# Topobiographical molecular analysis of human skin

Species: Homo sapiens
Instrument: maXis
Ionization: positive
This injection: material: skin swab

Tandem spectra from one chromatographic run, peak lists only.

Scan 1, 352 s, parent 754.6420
strong (>30%): 751.6242 336.2431 297.3286 296.3279 293.2086 282.3122 278.1918 248.1880 227.2027 221.1387 149.0896 142.1233 137.0615 133.0837

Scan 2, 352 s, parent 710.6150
strong (>30%): 620.2261 543.2933 504.2067 386.2268 365.1379 336.2382 331.1718 282.3156 280.0818 228.2127 227.2016 127.0786 116.1066 101.0606

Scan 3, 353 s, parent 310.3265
strong (>30%): 292.2951 281.3067 280.3019 271.2650 246.1161 202.0909 180.1047 151.0983 150.0354 149.0252 147.1129 133.0849 125.0584 91.0542

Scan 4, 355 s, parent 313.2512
strong (>30%): 149.0601 106.0858
medium (5-30%): 296.2987 279.2328 266.9111 265.0045 261.2186 173.1338 161.1159 149.0247 129.0923 125.0984 122.9154 112.0131

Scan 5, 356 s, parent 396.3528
strong (>30%): 379.3052
medium (5-30%): 381.3102 380.3047 335.2774 291.2524 273.2402 240.1508 239.1470 229.2140 221.1365 185.1919 177.1115 141.1652 133.0858

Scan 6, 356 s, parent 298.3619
strong (>30%): 258.2469 257.2457
medium (5-30%): 296.2974 275.2603 247.1214 237.2312 233.2299 221.2252 211.0022 197.0605 169.1891 169.0753 135.1156 100.9906

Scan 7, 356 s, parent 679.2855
strong (>30%): 366.1408 365.1359 337.1041
medium (5-30%): 677.4036 660.5282 659.5444 443.2579 367.1395 341.2400 338.1063 337.1887 177.1076 133.0642 119.0861

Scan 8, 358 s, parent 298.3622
strong (>30%): 258.2501 257.2476
medium (5-30%): 276.2581 275.2550 261.2218 257.0930 239.2353 215.2397 175.1524 174.0385 153.1293 125.1339 110.1022 98.1064

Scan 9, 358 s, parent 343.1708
strong (>30%): 163.0752 105.0331
medium (5-30%): 341.3659 267.1970 225.0473 215.0355 164.0779 106.0364

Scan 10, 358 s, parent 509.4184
strong (>30%): 507.3197 501.3818 500.8794
medium (5-30%): 501.8851 500.9525 500.7430 485.8157 472.2385 448.3413 424.2860 404.3168 377.8213 288.1071 115.1126

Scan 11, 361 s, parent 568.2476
strong (>30%): 341.1018 193.0837 149.0596 105.0336
medium (5-30%): 564.8945 553.3358 385.1321 342.1035 247.0901 245.1407 188.1735 177.1102 150.0612 133.0849

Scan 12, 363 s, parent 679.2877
strong (>30%): 366.1351 365.1355 337.1042
medium (5-30%): 671.9841 584.3383 401.1330 367.1368 355.1588 338.1017 309.2745 293.2117 293.1743 169.1192 143.0990
